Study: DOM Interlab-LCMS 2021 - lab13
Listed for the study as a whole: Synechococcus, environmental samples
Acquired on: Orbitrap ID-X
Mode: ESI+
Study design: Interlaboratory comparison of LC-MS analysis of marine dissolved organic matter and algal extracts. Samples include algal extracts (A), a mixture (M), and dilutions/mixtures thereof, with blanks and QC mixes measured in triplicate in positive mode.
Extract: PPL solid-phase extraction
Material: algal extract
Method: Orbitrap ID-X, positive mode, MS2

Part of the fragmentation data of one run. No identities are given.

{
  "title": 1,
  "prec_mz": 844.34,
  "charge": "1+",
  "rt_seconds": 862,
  "peakList": [[173.54, 0.07], [173.55, 0.16], [313.58, 0.10], [335.55, 0.10], [495.78, 0.35], [496.79, 0.18], [553.85, 0.08], [682.09, 0.09], [683.10, 0.09], [694.10, 0.18], [695.11, 0.08], [808.32, 0.75], [809.33, 1.00], [844.34, 0.98]]
}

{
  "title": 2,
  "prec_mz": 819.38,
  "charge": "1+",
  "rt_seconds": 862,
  "peakList": [[173.54, 0.09], [273.46, 0.17], [291.48, 0.22], [313.58, 1.00], [314.59, 0.26], [365.59, 0.22], [383.62, 0.16], [497.80, 0.10], [604.06, 0.40], [605.06, 0.26], [622.09, 0.60], [623.09, 0.49], [782.28, 0.14], [819.30, 0.21]]
}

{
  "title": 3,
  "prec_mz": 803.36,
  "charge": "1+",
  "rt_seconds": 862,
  "peakList": [[173.54, 0.32], [173.55, 0.14], [275.47, 0.39], [311.57, 0.18], [313.58, 1.00], [314.59, 0.22], [349.58, 0.17], [497.80, 0.29], [588.05, 0.55], [589.05, 0.35], [606.08, 0.87], [607.08, 0.50], [696.13, 0.13], [768.26, 0.37]]
}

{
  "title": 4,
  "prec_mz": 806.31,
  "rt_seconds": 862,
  "peakList": [[173.54, 0.06], [313.58, 0.27], [314.59, 0.08], [331.52, 0.03], [333.53, 0.05], [497.80, 0.13], [498.81, 0.05], [591.07, 0.06], [610.08, 0.03], [696.13, 0.22], [697.13, 0.17], [722.17, 0.06], [723.17, 0.03], [806.31, 1.00]]
}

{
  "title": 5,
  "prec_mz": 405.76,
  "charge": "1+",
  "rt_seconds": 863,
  "peakList": [[71.16, 1.00], [85.19, 0.56], [99.22, 0.08], [103.18, 0.33], [161.28, 0.08], [169.36, 0.06], [173.54, 0.10], [173.54, 0.41], [173.55, 0.09], [195.32, 0.06], [271.53, 0.09], [283.54, 0.19], [360.68, 0.26], [405.75, 0.15]]
}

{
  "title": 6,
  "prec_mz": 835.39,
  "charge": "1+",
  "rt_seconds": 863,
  "peakList": [[173.29, 0.17], [173.55, 0.11], [227.35, 0.22], [245.38, 0.18], [285.42, 0.17], [299.45, 0.11], [313.58, 1.00], [314.59, 0.28], [469.82, 0.10], [483.85, 0.31], [484.85, 0.24], [497.80, 0.11], [507.91, 0.11], [588.05, 0.12]]
}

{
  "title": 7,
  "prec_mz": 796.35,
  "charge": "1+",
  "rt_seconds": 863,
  "peakList": [[88.48, 0.02], [88.60, 0.01], [173.54, 0.05], [173.55, 0.01], [313.58, 0.02], [497.80, 0.15], [498.81, 0.06], [539.85, 0.07], [540.86, 0.02], [614.02, 0.01], [796.35, 1.00]]
}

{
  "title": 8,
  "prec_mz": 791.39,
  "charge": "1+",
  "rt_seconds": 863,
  "peakList": [[173.54, 0.15], [313.58, 1.00], [314.59, 0.23], [337.61, 0.33], [338.61, 0.07], [576.08, 0.21], [577.08, 0.13], [594.10, 0.05]]
}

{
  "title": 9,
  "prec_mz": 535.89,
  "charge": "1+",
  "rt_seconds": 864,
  "peakList": [[173.54, 0.06], [225.33, 0.16], [226.34, 0.07], [281.57, 0.32], [282.56, 1.00], [299.60, 0.33]]
}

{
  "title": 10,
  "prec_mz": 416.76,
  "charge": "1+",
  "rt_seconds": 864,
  "peakList": [[107.16, 0.09], [133.20, 0.16], [147.23, 0.16], [173.54, 0.10], [210.39, 1.00], [211.40, 0.08], [219.39, 0.16], [287.49, 0.79], [288.49, 0.12], [304.53, 0.86], [305.53, 0.12], [360.65, 0.35], [361.65, 0.08], [416.77, 0.16]]
}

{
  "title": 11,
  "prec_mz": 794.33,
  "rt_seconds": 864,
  "peakList": [[88.26, 0.01], [88.26, 0.02], [88.37, 0.01], [243.33, 0.01], [313.58, 0.04], [319.54, 0.04], [497.80, 0.18], [498.81, 0.06], [537.84, 0.07], [538.84, 0.02], [794.33, 1.00]]
}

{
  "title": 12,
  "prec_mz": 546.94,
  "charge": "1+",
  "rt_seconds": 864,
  "peakList": [[93.16, 0.08], [139.21, 0.64], [153.24, 0.09], [167.24, 0.73], [168.24, 0.08], [173.54, 0.14], [199.29, 0.17], [241.35, 0.14], [273.40, 0.15], [313.58, 1.00], [314.59, 0.26], [497.84, 0.09], [511.87, 0.73], [512.87, 0.44]]
}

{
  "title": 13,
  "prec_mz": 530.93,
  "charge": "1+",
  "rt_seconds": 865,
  "peakList": [[81.15, 0.06], [83.17, 0.07], [97.20, 0.16], [107.19, 0.07], [125.22, 0.24], [189.30, 0.11], [203.33, 0.27], [227.35, 0.17], [259.41, 0.64], [260.42, 0.09], [311.57, 0.98], [312.57, 0.28], [495.86, 1.00], [496.86, 0.50]]
}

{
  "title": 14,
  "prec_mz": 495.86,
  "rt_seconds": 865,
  "peakList": [[89.15, 0.52], [97.20, 0.05], [125.22, 0.07], [133.22, 0.39], [173.54, 0.05], [173.55, 0.04], [177.29, 0.15], [195.32, 0.05], [239.39, 0.05], [283.46, 1.00], [283.54, 0.05], [284.55, 0.09], [479.87, 0.09], [495.86, 0.20]]
}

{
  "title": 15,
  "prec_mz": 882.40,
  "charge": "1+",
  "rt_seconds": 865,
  "peakList": [[173.54, 0.19], [173.55, 0.92], [252.92, 0.09], [306.62, 0.08], [313.58, 0.18], [334.73, 0.08], [407.61, 0.11], [497.80, 0.11], [503.08, 0.09], [550.68, 0.08], [553.92, 0.07], [645.24, 0.08], [821.34, 0.13], [882.40, 1.00]]
}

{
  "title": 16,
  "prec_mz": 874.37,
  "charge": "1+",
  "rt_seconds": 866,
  "peakList": [[173.53, 0.17], [173.54, 1.00], [173.55, 0.16], [276.42, 0.16], [277.41, 0.31], [288.30, 0.13], [299.21, 0.13], [313.58, 0.83], [497.80, 0.23], [515.88, 0.25], [719.09, 0.16], [776.31, 0.24], [777.31, 0.33], [874.37, 0.85]]
}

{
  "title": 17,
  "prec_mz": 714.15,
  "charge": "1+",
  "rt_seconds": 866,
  "peakList": [[95.18, 0.01], [173.54, 0.03], [215.34, 0.02], [239.36, 0.02], [313.59, 0.04], [453.81, 0.03], [457.66, 0.08], [458.67, 0.02], [497.81, 0.17], [498.81, 0.04], [551.94, 0.01], [714.05, 0.02], [714.08, 0.01], [714.16, 1.00]]
}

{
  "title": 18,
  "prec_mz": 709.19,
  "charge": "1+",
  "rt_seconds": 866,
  "peakList": [[121.22, 0.05], [139.25, 0.10], [173.54, 0.07], [203.33, 0.07], [217.36, 0.11], [241.38, 0.08], [273.44, 0.61], [274.44, 0.11], [313.58, 1.00], [314.59, 0.25], [511.91, 0.59], [512.91, 0.26]]
}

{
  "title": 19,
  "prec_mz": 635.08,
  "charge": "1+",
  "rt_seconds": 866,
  "peakList": [[81.15, 0.05], [83.17, 0.05], [109.21, 0.06], [127.24, 0.10], [146.85, 0.05], [173.54, 0.05], [201.35, 0.90], [202.35, 0.07], [311.57, 1.00], [312.57, 0.15], [437.80, 0.80], [438.80, 0.28], [455.82, 0.05], [600.02, 0.05]]
}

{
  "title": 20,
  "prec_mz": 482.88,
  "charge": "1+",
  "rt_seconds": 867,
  "peakList": [[89.15, 0.52], [130.22, 0.05], [133.22, 0.43], [173.54, 0.09], [177.29, 0.15], [283.46, 1.00], [284.46, 0.14], [465.84, 0.08], [482.88, 0.06]]
}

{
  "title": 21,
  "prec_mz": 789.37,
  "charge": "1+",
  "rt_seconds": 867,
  "peakList": [[95.18, 0.04], [109.21, 0.04], [169.29, 0.14], [173.55, 0.06], [279.51, 0.17], [280.51, 0.05], [313.58, 0.43], [314.59, 0.11], [353.62, 0.19], [354.62, 0.04], [592.09, 1.00], [593.09, 0.56]]
}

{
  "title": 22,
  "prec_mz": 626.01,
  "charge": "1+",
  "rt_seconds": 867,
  "peakList": [[81.15, 0.02], [83.17, 0.02], [95.18, 0.02], [97.12, 0.02], [109.21, 0.02], [173.54, 0.02], [173.55, 0.10], [277.49, 0.02], [313.58, 0.06], [369.52, 0.10], [497.80, 0.17], [498.81, 0.06], [592.01, 0.02], [626.01, 1.00]]
}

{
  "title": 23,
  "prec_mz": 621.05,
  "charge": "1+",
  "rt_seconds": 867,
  "peakList": [[83.17, 0.13], [95.18, 0.07], [109.21, 0.05], [173.54, 0.14], [173.55, 0.09], [185.30, 0.60], [186.31, 0.07], [239.47, 0.04], [313.56, 0.05], [313.58, 1.00], [314.59, 0.24], [423.77, 0.61], [424.77, 0.22]]
}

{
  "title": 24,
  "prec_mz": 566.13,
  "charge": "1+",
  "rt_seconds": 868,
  "peakList": [[173.54, 0.14], [173.55, 0.10], [281.57, 0.33], [282.56, 1.00], [283.56, 0.22], [299.60, 0.35], [300.61, 0.08], [309.63, 0.33], [310.62, 0.98], [311.62, 0.25], [327.66, 0.33], [328.67, 0.09], [566.13, 0.73]]
}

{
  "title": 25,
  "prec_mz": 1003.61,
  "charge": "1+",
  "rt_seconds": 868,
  "peakList": [[173.54, 0.68], [241.43, 0.07], [259.46, 0.10], [313.58, 1.00], [314.59, 0.37], [387.61, 0.29], [388.62, 0.14], [590.07, 0.16], [591.07, 0.31], [626.08, 0.21], [627.08, 0.31], [640.77, 0.06], [914.37, 0.06], [988.99, 0.06]]
}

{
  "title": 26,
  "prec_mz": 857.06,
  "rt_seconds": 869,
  "peakList": [[173.53, 0.10], [173.54, 0.45], [173.55, 0.31], [173.56, 0.10], [313.58, 1.00], [314.59, 0.15], [403.63, 0.14], [497.80, 0.19], [521.54, 0.10], [606.08, 0.12], [642.08, 0.12], [660.12, 0.15], [661.11, 0.11], [857.40, 0.64]]
}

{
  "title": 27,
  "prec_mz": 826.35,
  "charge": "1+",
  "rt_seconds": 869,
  "peakList": [[92.04, 0.13], [92.15, 0.11], [92.15, 0.14], [173.54, 0.93], [173.55, 0.30], [313.58, 0.27], [314.59, 0.14], [353.58, 0.39], [354.58, 0.17], [416.34, 0.11], [497.80, 1.00], [498.81, 0.35], [571.88, 0.32], [572.88, 0.14]]
}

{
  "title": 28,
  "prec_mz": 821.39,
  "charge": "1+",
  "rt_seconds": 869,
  "peakList": [[173.54, 0.68], [229.37, 0.24], [313.58, 1.00], [314.59, 0.41], [349.54, 0.17], [467.84, 0.37], [468.84, 0.23], [497.80, 0.25], [507.91, 0.27], [508.91, 0.23], [567.84, 0.15], [599.85, 0.10], [608.09, 0.12], [712.09, 0.12]]
}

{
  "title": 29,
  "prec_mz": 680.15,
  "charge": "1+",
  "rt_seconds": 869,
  "peakList": [[109.21, 0.05], [146.84, 0.05], [146.85, 0.07], [173.54, 0.06], [255.48, 0.06], [313.58, 0.07], [367.57, 0.06], [439.64, 0.15], [495.76, 0.46], [551.88, 0.26], [607.99, 0.21], [644.09, 0.08], [664.11, 0.45], [680.15, 1.00]]
}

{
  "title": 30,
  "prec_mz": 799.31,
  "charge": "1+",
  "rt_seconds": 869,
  "peakList": [[127.24, 0.05], [145.19, 0.04], [173.54, 0.25], [201.35, 0.84], [202.35, 0.13], [239.47, 0.05], [313.58, 0.94], [314.59, 0.24], [439.81, 1.00], [439.85, 0.04], [440.82, 0.42], [799.35, 0.06]]
}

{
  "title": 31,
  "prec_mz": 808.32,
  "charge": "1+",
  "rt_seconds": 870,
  "peakList": [[89.81, 0.02], [89.82, 0.02], [89.93, 0.02], [173.54, 0.09], [173.55, 0.02], [313.58, 0.07], [333.53, 0.06], [334.54, 0.02], [497.80, 0.10], [498.81, 0.06], [551.83, 0.03], [552.84, 0.02], [612.06, 0.02], [808.33, 1.00]]
}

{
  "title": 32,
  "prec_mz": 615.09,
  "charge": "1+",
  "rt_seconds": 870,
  "peakList": [[87.13, 0.05], [89.15, 1.00], [130.22, 0.09], [133.22, 0.86], [173.54, 0.19], [177.29, 0.29], [221.36, 0.07], [313.58, 0.05], [327.53, 0.06], [371.60, 0.05], [415.67, 0.79], [416.67, 0.19], [598.05, 0.05], [615.09, 0.44]]
}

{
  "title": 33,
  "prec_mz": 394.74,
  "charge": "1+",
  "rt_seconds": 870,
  "peakList": [[89.15, 0.53], [133.22, 0.32], [151.25, 0.07], [173.54, 0.07], [177.29, 0.05], [195.32, 1.00], [196.32, 0.08], [377.70, 0.05]]
}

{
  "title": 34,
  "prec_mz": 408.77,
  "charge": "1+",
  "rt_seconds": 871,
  "peakList": [[89.15, 0.49], [107.18, 0.05], [130.22, 0.06], [133.22, 0.33], [151.25, 0.05], [173.54, 0.05], [173.55, 0.10], [177.29, 0.07], [195.32, 1.00], [196.32, 0.06]]
}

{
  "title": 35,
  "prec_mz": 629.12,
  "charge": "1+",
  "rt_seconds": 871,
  "peakList": [[89.15, 1.00], [133.22, 0.96], [173.54, 0.22], [173.55, 0.14], [177.29, 0.31], [221.36, 0.08], [327.53, 0.09], [355.42, 0.13], [356.42, 0.09], [371.59, 0.09], [415.67, 0.96], [416.67, 0.20], [629.00, 0.27], [629.12, 0.53]]
}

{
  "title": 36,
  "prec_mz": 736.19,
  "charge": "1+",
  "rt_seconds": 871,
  "peakList": [[85.11, 0.09], [97.12, 0.11], [109.14, 0.05], [127.17, 0.05], [173.54, 0.09], [173.55, 0.24], [187.25, 0.07], [205.27, 0.11], [313.58, 0.14], [479.70, 0.05], [497.80, 0.14], [497.88, 0.11], [498.81, 0.07], [736.19, 1.00]]
}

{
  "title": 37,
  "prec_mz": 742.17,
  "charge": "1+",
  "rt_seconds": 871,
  "peakList": [[95.55, 0.05], [141.19, 0.05], [143.91, 0.05], [173.54, 0.69], [249.43, 0.06], [313.59, 0.14], [485.68, 0.07], [539.86, 0.18], [540.86, 0.09], [617.11, 0.06], [742.18, 1.00], [742.25, 0.09]]
}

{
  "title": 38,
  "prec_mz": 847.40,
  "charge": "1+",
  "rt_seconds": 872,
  "peakList": [[146.85, 0.20], [173.54, 0.15], [173.55, 0.15], [227.35, 0.15], [259.41, 0.19], [311.57, 0.24], [312.79, 0.14], [313.58, 0.40], [495.86, 0.22], [497.80, 0.35], [776.27, 0.18], [810.34, 1.00], [811.35, 0.25], [812.35, 0.68]]
}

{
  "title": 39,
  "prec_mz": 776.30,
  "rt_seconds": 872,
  "peakList": [[173.54, 0.11], [173.55, 0.65], [272.68, 0.07], [313.58, 0.35], [314.59, 0.10], [355.42, 0.11], [359.38, 0.09], [445.85, 0.08], [496.91, 0.07], [497.80, 0.16], [580.04, 0.11], [643.37, 0.07], [692.98, 0.08], [776.30, 1.00]]
}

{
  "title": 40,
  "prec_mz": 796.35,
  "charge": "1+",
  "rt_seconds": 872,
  "peakList": [[88.48, 0.01], [88.48, 0.02], [88.60, 0.02], [313.58, 0.02], [497.80, 0.15], [498.81, 0.05], [539.85, 0.06], [540.86, 0.02], [796.35, 1.00]]
}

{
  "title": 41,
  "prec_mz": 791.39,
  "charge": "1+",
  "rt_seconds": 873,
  "peakList": [[313.58, 1.00], [314.59, 0.24], [337.61, 0.32], [338.61, 0.08], [576.07, 0.24], [577.08, 0.15]]
}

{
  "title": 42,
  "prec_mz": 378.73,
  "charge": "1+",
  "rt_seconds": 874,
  "peakList": [[69.14, 0.09], [71.16, 1.00], [85.19, 0.64], [89.15, 0.16], [99.22, 0.12], [117.21, 0.19], [133.22, 0.09], [151.25, 0.18], [173.54, 0.41], [195.32, 0.13], [227.46, 0.14], [285.56, 0.18], [338.68, 0.13], [361.69, 0.19]]
}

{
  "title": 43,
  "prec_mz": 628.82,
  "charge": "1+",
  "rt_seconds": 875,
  "peakList": [[91.15, 0.07], [114.19, 0.27], [223.28, 0.46], [225.27, 0.16], [285.29, 0.34], [297.38, 0.09], [299.36, 0.35], [355.42, 1.00], [356.42, 0.31], [359.38, 0.22], [371.47, 0.67], [372.47, 0.22], [429.51, 0.14], [445.56, 0.13]]
}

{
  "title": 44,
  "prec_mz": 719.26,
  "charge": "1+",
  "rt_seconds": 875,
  "peakList": [[244.47, 0.11], [266.55, 0.21], [267.55, 0.05], [284.58, 0.25], [285.58, 0.05], [492.97, 0.08], [493.97, 0.05], [510.99, 1.00], [512.00, 0.46], [529.02, 0.63], [530.03, 0.32]]
}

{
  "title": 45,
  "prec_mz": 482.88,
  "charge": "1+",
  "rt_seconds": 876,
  "peakList": [[89.15, 0.51], [130.22, 0.05], [133.22, 0.47], [173.55, 0.05], [177.29, 0.14], [239.39, 0.05], [283.46, 1.00], [284.46, 0.14], [465.84, 0.07], [482.88, 0.06]]
}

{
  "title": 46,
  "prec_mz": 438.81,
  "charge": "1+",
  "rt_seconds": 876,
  "peakList": [[89.15, 0.55], [133.22, 0.45], [177.29, 0.07], [195.32, 0.04], [239.39, 1.00], [240.39, 0.09], [421.77, 0.05]]
}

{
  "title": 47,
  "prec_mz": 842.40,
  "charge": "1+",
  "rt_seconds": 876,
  "peakList": [[93.71, 0.03], [173.54, 0.12], [173.55, 0.03], [313.58, 0.12], [314.59, 0.03], [367.61, 0.06], [368.62, 0.03], [497.80, 0.20], [498.81, 0.07], [585.91, 0.09], [586.91, 0.03], [590.07, 0.03], [628.08, 0.03], [842.40, 1.00]]
}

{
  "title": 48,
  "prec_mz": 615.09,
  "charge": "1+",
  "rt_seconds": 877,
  "peakList": [[87.13, 0.05], [89.15, 0.82], [95.18, 0.04], [133.22, 0.83], [146.85, 0.05], [173.54, 0.06], [177.29, 0.31], [221.36, 0.05], [371.60, 0.06], [415.67, 1.00], [416.67, 0.20], [598.05, 0.05], [615.00, 0.07], [615.09, 0.50]]
}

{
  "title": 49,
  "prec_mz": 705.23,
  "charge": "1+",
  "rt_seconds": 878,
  "peakList": [[173.55, 0.07], [244.47, 0.11], [266.55, 0.19], [284.58, 0.22], [285.58, 0.05], [492.97, 0.08], [510.99, 1.00], [512.00, 0.46], [529.02, 0.50], [530.03, 0.24], [687.20, 0.05]]
}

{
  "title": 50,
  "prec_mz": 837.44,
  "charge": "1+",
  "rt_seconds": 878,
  "peakList": [[173.54, 0.39], [229.37, 0.22], [277.49, 0.11], [313.58, 1.00], [314.59, 0.33], [467.84, 0.26], [468.84, 0.14], [507.91, 0.42], [508.91, 0.23], [590.07, 0.18], [591.07, 0.15], [608.10, 0.08], [609.10, 0.10], [778.32, 0.09]]
}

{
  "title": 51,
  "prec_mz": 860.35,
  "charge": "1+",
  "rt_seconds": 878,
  "peakList": [[146.85, 0.06], [146.85, 0.05], [173.54, 0.07], [313.58, 0.13], [314.59, 0.04], [349.54, 0.08], [357.94, 0.05], [385.56, 0.04], [497.80, 0.13], [498.81, 0.10], [696.12, 0.08], [824.34, 0.12], [825.34, 0.20], [860.35, 1.00]]
}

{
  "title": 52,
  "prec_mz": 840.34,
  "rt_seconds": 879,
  "peakList": [[173.54, 0.49], [173.55, 0.08], [313.58, 0.75], [365.59, 0.11], [387.61, 0.19], [406.57, 0.12], [497.80, 0.24], [498.81, 0.09], [590.07, 0.22], [626.08, 0.22], [686.09, 0.29], [687.10, 0.19], [795.24, 0.08], [840.36, 1.00]]
}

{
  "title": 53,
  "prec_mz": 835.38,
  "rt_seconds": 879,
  "peakList": [[95.18, 0.09], [109.21, 0.07], [173.54, 0.45], [173.55, 0.15], [227.35, 0.12], [259.41, 0.07], [313.58, 1.00], [314.59, 0.23], [399.63, 0.19], [467.84, 0.11], [483.85, 0.12], [606.08, 0.12], [638.10, 0.26], [639.10, 0.20]]
}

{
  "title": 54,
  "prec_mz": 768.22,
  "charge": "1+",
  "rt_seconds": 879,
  "peakList": [[115.23, 0.06], [173.53, 0.14], [173.54, 0.82], [173.55, 0.12], [173.63, 0.07], [202.56, 0.06], [258.15, 0.07], [313.58, 0.14], [320.07, 0.08], [351.62, 0.08], [365.29, 0.07], [467.84, 0.08], [565.89, 0.20], [768.22, 1.00]]
}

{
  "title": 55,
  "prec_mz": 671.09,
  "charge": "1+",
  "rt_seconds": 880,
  "peakList": [[95.18, 0.04], [97.20, 0.14], [161.23, 0.16], [173.54, 0.05], [235.34, 0.88], [236.35, 0.09], [313.58, 0.83], [314.59, 0.16], [473.81, 1.00], [474.81, 0.32]]
}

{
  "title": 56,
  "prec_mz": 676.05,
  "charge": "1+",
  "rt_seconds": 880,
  "peakList": [[85.11, 0.01], [95.18, 0.01], [173.54, 0.03], [313.58, 0.04], [314.59, 0.01], [383.55, 0.01], [419.56, 0.07], [420.56, 0.01], [482.94, 0.01], [497.80, 0.16], [498.81, 0.05], [640.04, 0.02], [676.06, 1.00], [676.11, 0.02]]
}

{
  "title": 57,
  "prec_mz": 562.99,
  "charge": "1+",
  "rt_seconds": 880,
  "peakList": [[109.21, 0.16], [119.20, 0.10], [137.23, 0.12], [155.26, 0.21], [165.25, 0.08], [173.29, 0.19], [183.28, 0.07], [289.45, 0.63], [290.46, 0.11], [313.58, 0.77], [314.59, 0.18], [527.92, 1.00], [528.92, 0.49], [562.94, 0.08]]
}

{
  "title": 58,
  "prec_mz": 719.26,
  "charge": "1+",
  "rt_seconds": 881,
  "peakList": [[244.47, 0.10], [266.55, 0.18], [284.58, 0.21], [492.97, 0.07], [510.99, 1.00], [512.00, 0.42], [529.02, 0.56], [530.03, 0.26]]
}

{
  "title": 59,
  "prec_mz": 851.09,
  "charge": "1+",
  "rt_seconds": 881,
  "peakList": [[173.54, 0.32], [223.28, 0.14], [281.33, 0.20], [285.29, 0.41], [299.36, 0.40], [313.58, 0.13], [355.42, 1.00], [356.42, 0.31], [359.38, 0.40], [360.39, 0.18], [371.47, 0.37], [372.47, 0.21], [429.51, 0.21], [430.52, 0.13]]
}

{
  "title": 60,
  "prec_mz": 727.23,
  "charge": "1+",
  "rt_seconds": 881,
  "peakList": [[146.84, 0.01], [146.85, 0.02], [173.55, 0.01], [340.39, 0.01], [551.03, 0.27], [552.03, 0.12], [727.23, 1.00]]
}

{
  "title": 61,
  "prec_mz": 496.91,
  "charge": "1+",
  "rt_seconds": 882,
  "peakList": [[89.15, 0.64], [130.21, 0.07], [133.22, 0.55], [173.55, 0.08], [177.29, 0.15], [197.39, 0.04], [239.39, 0.05], [283.46, 1.00], [284.46, 0.15], [479.87, 0.06]]
}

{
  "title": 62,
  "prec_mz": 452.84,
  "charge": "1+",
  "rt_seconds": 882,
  "peakList": [[89.15, 0.52], [133.22, 0.48], [151.25, 0.05], [173.54, 0.06], [177.29, 0.08], [239.39, 1.00], [240.39, 0.07]]
}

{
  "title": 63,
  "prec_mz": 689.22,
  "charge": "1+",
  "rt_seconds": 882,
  "peakList": [[89.15, 0.05], [173.54, 0.10], [228.46, 0.16], [266.55, 0.16], [284.58, 0.26], [285.58, 0.05], [302.61, 0.06], [476.96, 0.06], [494.98, 1.00], [495.99, 0.43], [513.01, 0.60], [514.02, 0.28], [671.19, 0.07], [689.21, 0.05]]
}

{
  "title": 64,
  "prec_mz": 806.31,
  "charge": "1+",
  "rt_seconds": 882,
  "peakList": [[95.18, 0.03], [173.54, 0.24], [311.57, 0.04], [313.58, 0.30], [314.59, 0.08], [331.52, 0.08], [353.62, 0.03], [497.80, 0.10], [549.81, 0.05], [575.26, 0.02], [592.08, 0.09], [610.08, 0.06], [749.24, 0.02], [806.31, 1.00]]
}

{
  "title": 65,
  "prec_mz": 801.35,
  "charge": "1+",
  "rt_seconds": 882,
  "peakList": [[146.85, 0.07], [146.85, 0.07], [173.54, 0.10], [207.34, 0.07], [273.46, 0.07], [291.48, 0.30], [313.58, 0.78], [314.59, 0.22], [365.59, 0.30], [366.60, 0.09], [416.10, 0.06], [604.06, 1.00], [605.06, 0.75], [801.29, 0.07]]
}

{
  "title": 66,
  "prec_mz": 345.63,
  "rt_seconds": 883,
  "peakList": [[81.36, 0.06], [91.07, 0.06], [94.75, 0.05], [96.24, 0.06], [107.53, 0.06], [131.39, 0.06], [162.25, 0.07], [173.54, 0.73], [224.08, 0.06], [300.57, 0.40], [301.57, 0.06], [304.04, 0.06], [328.59, 0.36], [345.63, 1.00]]
}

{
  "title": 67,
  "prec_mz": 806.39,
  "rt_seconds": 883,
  "peakList": [[173.54, 0.35], [173.55, 0.26], [313.58, 0.69], [314.59, 0.16], [331.52, 0.18], [497.80, 0.08], [498.80, 0.07], [549.81, 0.08], [550.82, 0.07], [591.07, 0.11], [592.08, 0.17], [647.32, 0.07], [761.21, 0.09], [806.31, 1.00]]
}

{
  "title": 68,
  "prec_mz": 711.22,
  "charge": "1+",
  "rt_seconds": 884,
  "peakList": [[110.43, 0.08], [136.08, 0.08], [173.53, 0.20], [173.54, 0.19], [173.54, 1.00], [173.55, 0.24], [184.50, 0.09], [191.23, 0.09], [260.04, 0.09], [263.03, 0.08], [422.69, 0.08], [439.78, 0.15], [535.02, 0.15], [536.02, 0.37]]
}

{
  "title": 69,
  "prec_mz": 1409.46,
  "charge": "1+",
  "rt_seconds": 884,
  "peakList": [[146.85, 0.11], [173.54, 0.11], [227.92, 0.07], [266.55, 0.17], [267.55, 0.08], [284.58, 0.19], [510.99, 1.00], [512.00, 0.58], [513.01, 0.10], [529.02, 0.66], [530.03, 0.53], [965.10, 0.07], [1035.19, 0.09], [1120.29, 0.10]]
}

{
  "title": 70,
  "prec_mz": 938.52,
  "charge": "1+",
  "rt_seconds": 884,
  "peakList": [[129.96, 0.14], [146.88, 0.14], [173.54, 0.55], [173.55, 0.90], [222.47, 0.17], [237.30, 0.15], [313.58, 0.34], [323.16, 0.16], [335.79, 0.18], [660.02, 0.23], [661.02, 0.34], [695.10, 0.19], [869.64, 0.20], [938.52, 1.00]]
}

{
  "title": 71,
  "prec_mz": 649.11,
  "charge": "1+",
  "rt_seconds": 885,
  "peakList": [[83.17, 0.08], [173.53, 0.12], [173.54, 0.60], [188.35, 0.14], [266.55, 0.16], [269.51, 0.09], [284.58, 0.19], [313.58, 0.11], [454.88, 1.00], [455.88, 0.32], [472.91, 0.65], [473.91, 0.25], [631.08, 0.08], [649.14, 0.14]]
}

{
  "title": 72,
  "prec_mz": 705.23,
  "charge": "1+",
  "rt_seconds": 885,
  "peakList": [[244.47, 0.10], [266.55, 0.21], [284.58, 0.23], [285.58, 0.05], [492.97, 0.09], [510.99, 1.00], [512.00, 0.46], [529.02, 0.48], [530.03, 0.23], [687.20, 0.04]]
}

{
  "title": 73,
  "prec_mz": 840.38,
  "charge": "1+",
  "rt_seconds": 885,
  "peakList": [[173.55, 0.09], [313.58, 0.18], [365.59, 0.07], [387.61, 0.04], [497.80, 0.24], [498.81, 0.12], [583.89, 0.06], [584.89, 0.04], [590.07, 0.05], [626.08, 0.04], [670.08, 0.04], [740.20, 0.03], [741.20, 0.03], [840.38, 1.00]]
}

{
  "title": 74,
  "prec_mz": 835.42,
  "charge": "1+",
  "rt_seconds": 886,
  "peakList": [[109.21, 0.11], [171.31, 0.21], [173.54, 0.34], [211.34, 0.13], [229.37, 0.45], [267.42, 0.10], [313.58, 1.00], [314.59, 0.27], [467.84, 0.79], [468.84, 0.46], [523.92, 0.52], [524.92, 0.39], [606.08, 0.11], [607.08, 0.10]]
}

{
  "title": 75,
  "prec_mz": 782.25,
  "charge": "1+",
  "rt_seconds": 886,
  "peakList": [[173.54, 0.38], [173.55, 0.06], [174.56, 0.03], [276.67, 0.03], [307.57, 0.06], [309.59, 0.05], [313.58, 0.06], [453.81, 0.03], [525.75, 0.08], [579.93, 0.22], [580.93, 0.07], [740.10, 0.04], [754.12, 0.04], [782.25, 1.00]]
}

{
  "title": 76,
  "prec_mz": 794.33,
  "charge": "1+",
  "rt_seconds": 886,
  "peakList": [[88.26, 0.01], [88.26, 0.02], [88.37, 0.01], [173.54, 0.02], [313.58, 0.02], [319.54, 0.03], [497.80, 0.17], [498.81, 0.06], [537.84, 0.06], [538.84, 0.02], [632.12, 0.01], [794.33, 1.00]]
}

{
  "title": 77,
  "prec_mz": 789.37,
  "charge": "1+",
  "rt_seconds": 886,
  "peakList": [[169.33, 0.12], [173.54, 0.07], [183.32, 0.30], [251.49, 0.19], [279.51, 0.06], [313.58, 0.49], [314.59, 0.11], [353.62, 0.19], [354.62, 0.06], [592.08, 1.00], [593.09, 0.60], [749.24, 0.16]]
}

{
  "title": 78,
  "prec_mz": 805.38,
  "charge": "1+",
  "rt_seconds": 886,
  "peakList": [[173.54, 0.07], [259.41, 0.11], [313.58, 1.00], [314.59, 0.27], [331.52, 0.16], [337.61, 0.10], [369.63, 0.09], [467.84, 0.07], [497.80, 0.11], [497.88, 0.14], [576.08, 0.08], [590.07, 0.07], [608.10, 0.21], [609.10, 0.16]]
}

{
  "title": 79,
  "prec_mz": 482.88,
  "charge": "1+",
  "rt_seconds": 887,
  "peakList": [[89.15, 0.63], [130.22, 0.06], [133.22, 0.50], [173.54, 0.11], [177.29, 0.17], [239.39, 0.04], [283.46, 1.00], [284.46, 0.14], [465.84, 0.07], [482.88, 0.08]]
}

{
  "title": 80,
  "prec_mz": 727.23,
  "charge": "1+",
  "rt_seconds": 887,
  "peakList": [[173.54, 0.07], [173.55, 0.01], [313.59, 0.01], [471.69, 0.01], [497.80, 0.02], [551.03, 0.25], [552.04, 0.09], [727.17, 0.02], [727.24, 1.00]]
}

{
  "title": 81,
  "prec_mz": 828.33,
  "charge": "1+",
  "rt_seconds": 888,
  "peakList": [[146.04, 0.07], [173.53, 0.16], [173.54, 0.93], [247.31, 0.07], [281.86, 0.09], [303.14, 0.08], [306.88, 0.07], [310.05, 0.08], [313.58, 0.17], [353.55, 0.09], [441.82, 0.09], [475.05, 0.08], [497.80, 0.20], [828.35, 1.00]]
}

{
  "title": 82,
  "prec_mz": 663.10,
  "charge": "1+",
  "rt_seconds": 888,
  "peakList": [[173.54, 0.39], [189.30, 0.30], [227.35, 0.46], [313.58, 1.00], [314.59, 0.20], [389.57, 0.44], [439.64, 0.19], [454.88, 0.25], [483.85, 0.26], [495.76, 0.38], [551.88, 0.23], [607.99, 0.33], [628.03, 0.54], [629.04, 0.29]]
}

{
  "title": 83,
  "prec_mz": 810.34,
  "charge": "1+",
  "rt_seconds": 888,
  "peakList": [[90.04, 0.02], [90.15, 0.02], [90.15, 0.02], [109.21, 0.02], [173.54, 0.16], [297.57, 0.02], [313.58, 0.04], [335.55, 0.05], [497.80, 0.12], [498.81, 0.04], [537.99, 0.02], [553.85, 0.06], [648.13, 0.02], [810.34, 1.00]]
}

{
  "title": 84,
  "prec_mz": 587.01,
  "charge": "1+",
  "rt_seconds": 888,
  "peakList": [[89.15, 0.09], [95.18, 0.09], [161.26, 0.08], [189.28, 0.13], [225.34, 0.31], [281.42, 0.22], [313.47, 0.12], [313.58, 1.00], [314.59, 0.23], [371.60, 0.07], [519.88, 0.35], [520.89, 0.20], [537.91, 0.17], [551.94, 0.20]]
}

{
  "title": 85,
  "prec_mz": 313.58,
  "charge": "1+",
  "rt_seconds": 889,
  "peakList": [[67.12, 0.04], [69.14, 0.06], [71.16, 0.21], [81.15, 0.12], [83.17, 0.10], [85.19, 0.15], [89.15, 0.03], [95.18, 0.12], [97.20, 0.03], [109.21, 0.08], [173.54, 0.14], [257.50, 0.06], [313.56, 0.04], [313.58, 1.00]]
}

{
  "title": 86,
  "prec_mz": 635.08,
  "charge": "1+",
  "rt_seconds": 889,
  "peakList": [[97.20, 0.05], [107.19, 0.04], [173.55, 0.06], [199.33, 0.70], [200.33, 0.06], [313.58, 1.00], [314.59, 0.21], [437.80, 0.79], [438.80, 0.26]]
}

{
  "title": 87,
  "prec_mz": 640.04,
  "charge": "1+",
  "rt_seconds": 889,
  "peakList": [[85.11, 0.01], [95.18, 0.01], [97.12, 0.01], [173.54, 0.02], [173.55, 0.03], [283.54, 0.01], [297.57, 0.01], [313.58, 0.03], [383.55, 0.08], [497.80, 0.14], [498.81, 0.04], [588.05, 0.01], [606.08, 0.02], [640.04, 1.00]]
}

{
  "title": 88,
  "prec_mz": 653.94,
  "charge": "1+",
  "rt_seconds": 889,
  "peakList": [[465.69, 0.09], [480.73, 0.08], [503.74, 0.11], [535.80, 0.20], [536.81, 0.07], [561.81, 0.04], [579.84, 0.66], [580.84, 0.24], [593.86, 0.04], [594.87, 0.19], [595.88, 0.05], [621.89, 0.16], [622.89, 0.07], [653.95, 1.00]]
}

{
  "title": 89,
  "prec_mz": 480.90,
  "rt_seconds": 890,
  "peakList": [[71.16, 1.00], [85.19, 0.91], [89.15, 0.14], [99.22, 0.14], [103.18, 0.49], [161.28, 0.22], [173.54, 0.25], [173.55, 0.29], [227.46, 0.26], [271.53, 0.14], [285.56, 0.34], [463.86, 0.93], [464.83, 0.14], [464.86, 0.31]]
}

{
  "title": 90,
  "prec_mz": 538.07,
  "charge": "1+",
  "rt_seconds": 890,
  "peakList": [[173.54, 0.05], [281.57, 0.38], [282.56, 1.00], [283.56, 0.22], [299.60, 0.35], [300.61, 0.08], [538.07, 0.32]]
}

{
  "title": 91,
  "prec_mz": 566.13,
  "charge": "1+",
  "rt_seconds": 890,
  "peakList": [[173.54, 0.13], [281.57, 0.31], [282.56, 0.97], [283.56, 0.21], [299.60, 0.32], [300.61, 0.06], [309.63, 0.29], [310.62, 1.00], [311.62, 0.22], [327.66, 0.32], [328.67, 0.07], [566.13, 0.64]]
}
